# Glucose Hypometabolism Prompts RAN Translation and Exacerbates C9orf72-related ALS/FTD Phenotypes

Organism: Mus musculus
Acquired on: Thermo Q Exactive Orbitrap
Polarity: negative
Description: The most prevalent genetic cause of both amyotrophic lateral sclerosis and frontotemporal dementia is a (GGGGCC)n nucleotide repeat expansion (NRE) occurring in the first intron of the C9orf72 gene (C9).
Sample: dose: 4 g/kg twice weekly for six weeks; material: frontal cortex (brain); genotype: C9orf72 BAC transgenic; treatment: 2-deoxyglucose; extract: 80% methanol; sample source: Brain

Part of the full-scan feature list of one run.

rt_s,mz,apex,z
676,175.009,1.8e5,-
676,349.041,1.4e5,-
676,379.068,1.3e5,-
676,493.109,7.6e4,-
676,337.089,6.8e4,-
677,278.998,3.0e5,-
677,188.056,1.4e5,-
677,174.708,1.4e5,-
677,145.804,1.3e5,-
677,175.344,1.2e5,-
677,374.053,1.0e5,-
677,369.056,9.9e4,-
677,169.087,9.2e4,-
677,296.942,7.6e4,-
678,234.991,2.2e5,-
678,436.023,1.4e5,-
678,351.079,1.3e5,-
678,331.046,8.2e4,-
679,393.013,3.4e5,1
679,320.062,1.9e5,-
679,293.099,1.8e5,-
679,73.029,1.5e5,-
680,71.014,2.2e5,-
680,330.064,1.8e5,-
680,244.013,1.2e5,-
680,357.026,8.7e4,-
680,131.071,7.4e4,-
680,129.032,4.9e4,-
680,86.000,3.5e4,-
680,109.029,3.3e4,-
680,87.766,3.2e4,-
680,372.031,2.6e4,-
680,89.763,2.5e4,-
681,146.036,2.7e5,-
681,504.090,1.7e5,1
681,419.009,9.5e4,-
681,300.040,8.0e4,-
681,331.055,4.8e4,-
681,360.035,4.2e4,-
683,374.041,2.8e5,-
683,113.024,2.8e5,-
683,127.003,1.6e5,-
683,196.028,1.3e5,-
683,278.002,9.9e4,-
683,128.040,9.8e4,-
683,257.028,9.5e4,-
683,438.022,9.0e4,-
683,99.020,3.9e4,-
684,634.152,2.2e5,-
684,98.025,2.1e5,-
684,201.021,1.6e5,-
684,663.131,1.3e5,-
684,330.979,1.3e5,-
684,154.087,4.3e4,-
684,526.072,3.5e4,-
685,153.019,6.6e4,-
685,205.072,5.6e4,-
685,428.025,2.4e4,-
686,238.020,1.8e5,-
686,125.900,1.1e5,-
686,265.019,1.0e5,-
686,378.103,8.6e4,-
686,152.035,7.5e4,-
686,100.040,5.9e4,-
686,514.996,5.3e4,-
686,184.061,5.0e4,-
686,272.054,4.4e4,-
687,487.099,2.5e5,1
687,393.047,2.4e5,-
687,330.044,2.2e5,-
687,116.934,9.8e4,-
687,478.131,7.4e4,-
687,392.051,6.9e4,-
687,127.897,6.2e4,-
687,139.015,6.1e4,-
687,127.998,5.1e4,-
687,185.082,5.1e4,-
687,355.979,5.0e4,-
688,301.065,2.6e5,-
688,142.051,2.1e5,-
688,620.137,1.7e5,-
688,429.057,8.9e4,-
688,563.182,6.9e4,-
688,113.061,2.6e4,-
690,321.087,1.3e5,-
690,391.032,1.2e5,-
690,175.050,1.2e5,-
690,154.014,7.3e4,-
690,303.102,5.1e4,-
690,431.090,2.5e4,-
690,557.079,2.0e4,-
691,316.048,1.3e5,-
691,179.046,1.2e5,-
691,394.098,1.2e5,-
691,127.003,1.1e5,-
691,441.051,8.2e4,-
691,442.069,6.0e4,-
691,173.045,6.0e4,-
691,442.972,5.4e4,-
691,163.040,5.3e4,-
